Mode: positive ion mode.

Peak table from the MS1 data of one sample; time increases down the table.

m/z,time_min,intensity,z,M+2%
169.048,0.31,1.8e4,-,-
141.052,0.31,1.7e4,-,-
146.030,0.31,1.3e4,-,-
223.990,0.31,1.2e4,-,-
239.969,0.31,1.2e4,-,-
151.036,0.31,1.0e4,1,16
198.943,0.31,9.1e3,-,-
206.621,0.31,8.7e3,2,-
82.014,0.31,8.5e3,-,-
303.036,0.31,6.4e3,-,-
100.548,0.31,6.2e3,-,-
258.982,0.31,6.0e3,-,-
302.039,0.31,5.8e3,-,-
398.216,0.31,4.7e3,-,-
341.194,0.31,4.6e3,-,-
178.122,0.31,4.1e3,-,-
216.953,0.31,4.0e3,-,-
216.634,0.31,3.8e3,-,-
225.991,0.31,3.6e3,-,-
323.094,0.31,3.6e3,-,-
84.081,0.32,8.3e3,-,-
404.998,0.32,1.3e4,-,-
218.154,0.32,1.1e4,-,-
169.096,0.32,9.3e3,-,-
525.001,0.32,6.6e3,-,-
356.910,0.32,4.5e3,-,-
177.061,0.32,3.6e3,-,-
236.910,0.32,3.4e3,-,-
320.872,0.33,2.2e4,-,-
546.994,0.33,2.1e4,-,-
562.968,0.33,1.9e4,-,-
440.873,0.33,1.2e4,-,-
200.042,0.33,1.0e4,-,-
424.898,0.33,9.8e3,-,-
336.846,0.33,9.1e3,-,-
456.848,0.33,8.4e3,-,-
531.020,0.33,8.4e3,-,-
508.862,0.33,7.3e3,-,-
592.824,0.33,6.7e3,-,-
524.837,0.33,6.5e3,-,-
576.851,0.33,6.4e3,-,-
644.837,0.33,6.2e3,-,-
630.953,0.33,6.2e3,-,-
614.980,0.33,6.2e3,-,-
660.813,0.33,6.0e3,-,-
492.886,0.33,4.5e3,-,-
628.864,0.33,4.1e3,-,-
372.886,0.33,4.1e3,-,-
834.915,0.33,3.7e3,-,-
560.877,0.33,3.6e3,-,-
322.870,0.33,3.4e3,-,-
646.929,0.33,3.3e3,-,-
209.050,0.33,3.3e3,-,-
361.002,0.33,3.2e3,-,-
306.895,0.33,3.1e3,-,-
556.950,0.33,2.9e3,-,-
718.846,0.33,2.2e4,-,-
326.889,0.33,2.2e4,-,-
630.792,0.33,2.2e4,-,-
698.778,0.33,2.0e4,-,-
562.801,0.33,1.9e4,-,-
480.840,0.33,1.9e4,-,-
870.793,0.33,1.8e4,-,-
260.899,0.33,1.8e4,-,-
106.950,0.33,1.8e4,-,-
216.017,0.33,1.6e4,-,-
342.865,0.33,1.5e4,-,-
954.754,0.33,1.4e4,-,-
786.829,0.33,1.3e4,-,-
970.728,0.33,1.2e4,-,-
396.876,0.33,1.1e4,-,-
412.851,0.33,1.1e4,-,-
310.915,0.33,1.0e4,-,-
498.904,0.33,9.5e3,-,-
496.813,0.33,8.9e3,-,-
548.829,0.33,8.7e3,-,-
616.815,0.33,8.7e3,-,-
566.894,0.33,8.5e3,-,-
854.820,0.33,7.8e3,-,-
684.800,0.33,7.5e3,-,-
600.843,0.33,7.3e3,-,-
768.762,0.33,6.0e3,-,-
836.752,0.33,5.7e3,-,-
479.850,0.33,5.6e3,-,-
448.892,0.33,5.4e3,-,-
668.828,0.33,4.7e3,-,-
90.977,0.33,4.3e3,-,-
922.814,0.33,3.9e3,-,-
575.000,0.33,3.8e3,-,-
472.823,0.33,3.6e3,-,-
355.059,0.33,3.6e3,-,-
540.810,0.33,3.4e3,-,-
351.993,0.33,3.3e3,-,-
676.789,0.33,3.2e3,-,-
804.808,0.33,3.2e3,-,-
251.032,0.34,2.1e4,-,-
387.009,0.34,7.3e3,-,-
213.076,0.34,4.7e3,-,-
179.092,0.34,3.1e3,-,-
223.947,0.34,1.6e4,-,-
165.989,0.34,6.7e3,-,-
197.101,0.34,5.1e3,-,-
201.934,0.35,1.1e4,-,-
180.904,0.35,9.8e3,-,-
196.878,0.35,7.6e3,-,-
164.930,0.35,7.5e3,-,-
245.955,0.35,2.9e3,-,-
169.986,0.35,1.8e4,-,-
169.058,0.35,1.7e4,-,-
280.095,0.35,1.3e4,-,-
151.048,0.35,1.2e4,-,-
156.077,0.35,1.2e4,-,-
152.033,0.35,1.0e4,-,-
185.960,0.35,8.7e3,-,-
110.071,0.35,7.6e3,-,-
344.034,0.35,6.1e3,-,-
304.162,0.35,5.9e3,-,-
229.982,0.35,4.7e3,-,-
380.703,0.35,3.9e3,2,-
290.149,0.35,3.6e3,-,-
333.185,0.35,3.6e3,-,-
305.004,0.35,3.3e3,-,-
253.011,0.36,2.1e4,-,-
84.044,0.36,1.5e4,-,-
147.077,0.36,1.2e4,-,-
192.026,0.36,1.1e4,-,-
159.078,0.36,9.6e3,-,-
290.967,0.36,5.3e3,-,-
207.997,0.36,4.0e3,-,-
349.943,0.36,3.5e3,-,-
311.985,0.36,2.8e3,-,-
258.110,0.36,1.9e4,-,-
241.032,0.36,1.4e4,-,-
283.020,0.36,7.5e3,-,-
257.007,0.36,7.1e3,-,-
195.003,0.36,5.9e3,-,-
284.081,0.36,5.3e3,-,-
235.024,0.36,4.6e3,-,-
102.055,0.36,4.4e3,-,-
268.982,0.36,3.2e3,-,-
324.050,0.36,3.0e3,-,-
113.001,0.37,6.9e3,-,-
485.067,0.37,4.5e3,-,-
97.029,0.37,3.4e3,-,-
647.119,0.37,5.0e3,-,-
663.095,0.37,3.8e3,-,-
249.155,0.37,3.0e3,-,-
129.065,0.37,2.9e3,-,-
114.067,0.38,1.3e4,-,-
487.033,0.38,6.7e3,-,-
471.063,0.38,6.1e3,-,-
641.105,0.38,4.7e3,1,-
154.059,0.38,4.6e3,-,-
332.099,0.38,3.5e3,-,-
198.020,0.38,3.0e3,-,-
116.071,0.38,2.0e4,1,-
465.052,0.38,1.5e4,1,16
705.191,0.38,1.2e4,1,12
298.055,0.38,8.0e3,-,-
369.252,0.38,4.8e3,-,-
518.266,0.38,3.6e3,-,-
102.092,0.38,3.3e3,-,-
363.190,0.39,2.1e4,1,-
517.270,0.39,1.7e4,1,-
851.269,0.39,7.8e3,1,-
247.044,0.39,7.5e3,-,-
499.232,0.39,5.2e3,-,-
542.371,0.39,5.0e3,-,-
274.093,0.39,3.6e3,-,-
272.068,0.39,3.4e3,2,-
382.209,0.39,3.2e3,-,-
390.237,0.39,3.2e3,-,-
343.207,0.39,3.1e3,-,-
388.231,0.39,3.1e3,-,-
188.130,0.40,1.5e4,1,-
231.141,0.40,1.3e4,-,-
374.207,0.40,1.1e4,-,-
483.258,0.40,8.3e3,-,-
136.062,0.40,7.1e3,-,-
443.192,0.40,6.8e3,-,-
361.188,0.40,6.5e3,-,-
299.088,0.40,5.9e3,-,-
348.072,0.40,3.9e3,-,-
123.055,0.40,3.8e3,-,-
186.110,0.40,3.7e3,-,-
112.050,0.40,3.6e3,-,-
324.059,0.40,3.2e3,-,-
246.183,0.40,3.2e3,-,-
315.061,0.40,3.2e3,-,-
596.176,0.40,3.0e3,2,-
174.149,0.40,5.9e3,-,-
405.211,0.40,5.2e3,-,-
172.134,0.40,4.1e3,-,-
515.151,0.40,3.1e3,2,-
204.380,0.41,1.7e4,-,-
145.051,0.41,1.0e4,-,-
172.957,0.41,4.5e3,-,-
223.965,0.41,3.0e3,-,-
136.932,0.42,1.2e4,-,-
193.931,0.42,5.1e3,-,-
161.979,0.42,4.0e3,-,-
131.931,0.42,3.6e3,-,-
202.039,0.42,2.9e3,-,-
265.026,0.43,1.7e4,-,-
218.154,0.43,4.9e3,1,-
139.532,0.43,4.3e3,-,-
130.527,0.43,4.0e3,-,-
204.998,0.43,2.9e3,-,-
218.983,0.43,6.6e3,-,-
156.042,0.43,3.4e3,2,-
229.152,0.43,3.0e3,-,-
249.046,0.43,3.0e3,-,-
195.970,0.46,1.6e4,-,-
255.006,0.47,3.4e3,-,-
218.154,0.49,4.6e3,-,-
298.048,0.49,3.5e3,-,-
112.979,0.49,3.0e3,-,-
257.979,0.51,4.6e3,-,-
145.002,0.51,3.0e3,-,-
220.026,0.51,4.9e3,-,-
255.945,0.51,4.8e3,-,-
290.948,0.51,3.3e3,-,-
123.040,0.52,6.1e3,-,-
146.029,0.52,4.4e3,-,-
169.047,0.52,3.5e3,-,-
258.133,0.52,3.1e3,-,-
88.954,0.52,2.1e4,-,-
141.003,0.52,1.5e4,-,-
198.942,0.52,1.4e4,-,-
194.155,0.52,1.1e4,-,-
88.024,0.52,9.4e3,-,-
77.039,0.52,8.7e3,-,-
100.113,0.52,6.7e3,-,-
151.036,0.52,6.3e3,-,-
108.537,0.53,3.2e3,-,-
182.985,0.53,3.1e3,-,-
315.054,0.53,2.8e3,-,-
136.062,0.53,8.6e3,-,-
125.072,0.53,2.8e3,-,-
258.946,0.54,5.4e3,-,-
434.120,0.54,3.8e3,2,-
515.144,0.54,9.5e3,2,-
259.137,0.54,8.4e3,-,-
154.990,0.54,7.8e3,-,-
361.185,0.54,6.0e3,-,-
517.262,0.54,4.1e3,1,-
192.159,0.55,2.0e4,-,-
596.169,0.55,6.6e3,2,-
362.010,0.55,5.7e3,-,-
262.130,0.55,4.8e3,-,-
112.051,0.55,4.7e3,-,-
124.041,0.55,4.3e3,-,-
174.148,0.55,3.5e3,-,-
324.060,0.55,3.2e3,-,-
346.034,0.55,2.8e3,-,-
346.997,0.55,2.1e4,-,-
237.030,0.55,1.4e4,-,-
152.003,0.55,1.1e4,-,-
265.023,0.55,1.1e4,-,-
234.028,0.55,1.1e4,-,-
247.060,0.55,1.1e4,-,-
278.054,0.55,9.1e3,-,-
226.961,0.55,9.0e3,-,-
201.007,0.55,9.0e3,-,-
158.506,0.55,7.8e3,-,-
110.976,0.55,7.4e3,-,-
393.001,0.55,7.2e3,1,-
136.025,0.55,6.6e3,-,-
309.049,0.55,6.0e3,1,-
377.024,0.55,4.1e3,-,-
154.035,0.55,4.1e3,-,-
119.019,0.55,3.7e3,-,-
231.082,0.55,3.7e3,1,-
252.991,0.55,3.4e3,-,-
353.012,0.55,3.3e3,-,-
316.991,0.55,2.9e3,-,-
113.963,0.56,2.0e4,1,4
170.013,0.56,1.5e4,1,-
128.951,0.56,1.4e4,-,-
241.000,0.56,9.9e3,-,-
167.511,0.56,7.2e3,-,-
206.033,0.56,6.4e3,-,-
459.010,0.56,4.1e3,-,-
297.013,0.56,3.7e3,-,-
229.049,0.56,3.7e3,-,-
191.983,0.56,2.9e3,-,-
302.971,0.56,1.2e4,1,-
374.203,0.56,8.4e3,1,-
237.992,0.56,7.5e3,-,-
320.980,0.56,3.9e3,-,-
267.511,0.56,3.4e3,-,-
148.043,0.57,4.8e3,-,-
144.103,0.57,2.8e3,-,-
145.134,0.57,9.5e3,1,-
258.946,0.58,6.7e3,-,-
461.270,0.59,1.8e4,1,-
231.141,0.59,1.4e4,2,-
360.221,0.59,6.5e3,-,-
317.982,0.59,3.8e3,-,-
324.047,0.59,5.5e3,-,-
205.021,0.60,1.2e4,1,17
193.003,0.60,1.2e4,-,-
237.989,0.60,1.7e4,-,-
137.320,0.60,1.4e4,-,-
295.065,0.60,8.5e3,-,-
357.036,0.60,7.8e3,1,-
272.967,0.60,7.6e3,-,-
374.025,0.60,6.9e3,1,-
117.520,0.60,6.5e3,-,-
236.973,0.60,6.3e3,-,-
443.190,0.60,4.6e3,1,-
409.004,0.60,3.9e3,-,-
311.031,0.60,3.7e3,-,-
126.525,0.60,3.1e3,-,-
350.955,0.61,4.6e3,-,-
130.017,0.62,3.0e3,-,-
229.152,0.64,3.9e3,-,-
265.020,0.66,2.8e3,-,-
279.096,0.67,4.8e3,-,-
405.209,0.67,4.0e3,1,-
165.048,0.67,3.4e3,-,-
282.119,0.67,3.3e3,-,-
255.003,0.68,4.4e3,-,-
236.992,0.68,1.0e4,-,-
158.155,0.68,9.1e3,1,-
227.035,0.68,4.6e3,-,-
136.014,0.68,3.7e3,-,-
130.050,0.69,1.1e4,-,-
348.070,0.69,7.1e3,1,-
273.041,0.69,6.8e3,-,-
290.135,0.69,4.5e3,1,-
232.013,0.69,3.6e3,-,-
241.156,0.70,3.7e3,-,-
112.979,0.72,3.3e3,-,-
141.959,0.74,1.9e4,-,-
255.000,0.75,4.0e3,-,-
159.969,0.77,1.5e4,-,-
274.965,0.78,3.4e3,-,-
220.023,0.78,8.4e3,-,-
206.048,0.79,1.1e4,1,-
173.001,0.79,3.9e3,-,-
239.969,0.79,3.0e3,-,-
279.096,0.81,4.9e3,-,-
274.965,0.81,3.0e3,-,-
231.910,0.81,2.9e3,-,-
171.535,0.82,5.9e3,-,-
220.023,0.83,7.9e3,-,-
152.057,0.83,7.0e3,-,-
181.026,0.83,5.2e3,-,-
313.052,0.83,5.1e3,1,21
258.130,0.83,4.0e3,-,-
346.019,0.83,3.6e3,-,-
113.035,0.84,9.8e3,-,-
261.057,0.84,1.3e4,-,-
269.160,0.84,6.7e3,-,-
162.530,0.84,3.7e3,-,-
216.017,0.85,7.5e3,-,-
156.981,0.85,3.7e3,-,-
198.009,0.85,3.2e3,-,-
283.024,0.86,5.2e3,-,-
266.033,0.87,1.8e4,-,-
91.055,0.87,7.4e3,1,-
349.987,0.87,4.1e3,-,-
317.998,0.87,3.8e3,-,-
95.049,0.87,9.6e3,1,-
250.080,0.88,2.8e3,-,-
173.030,0.90,6.9e3,-,-
332.000,0.90,3.9e3,1,-
202.038,0.91,6.8e3,-,-
331.994,0.91,3.7e3,-,-
272.960,0.92,9.6e3,-,-
322.076,0.92,5.7e3,-,-
247.051,0.92,4.5e3,-,-
331.001,0.92,4.5e3,-,-
360.027,0.92,4.2e3,1,-
205.064,0.92,5.5e3,-,-
86.097,0.92,5.0e3,1,-
344.058,0.92,4.4e3,-,-
216.053,0.93,6.9e3,-,-
132.102,0.93,5.7e3,1,-
279.096,0.95,5.5e3,-,-
158.027,0.95,2.0e4,-,-
239.966,0.97,3.1e3,-,-
258.133,0.97,3.0e3,-,-
357.080,0.97,3.1e3,-,-
173.001,0.98,3.8e3,-,-
159.150,0.98,9.7e3,1,-
318.018,1.00,3.1e3,-,-
292.083,1.00,3.0e3,1,-
132.102,1.01,2.2e4,1,-
86.096,1.01,1.0e4,1,-
327.055,1.01,4.7e3,-,-
234.065,1.01,4.6e3,-,-
359.042,1.01,4.6e3,-,-
233.046,1.01,4.0e3,-,-
347.149,1.01,3.6e3,-,-
200.077,1.01,3.1e3,-,-
279.092,1.01,5.8e3,-,-
300.005,1.01,5.8e3,-,-
88.954,1.02,1.8e4,-,-
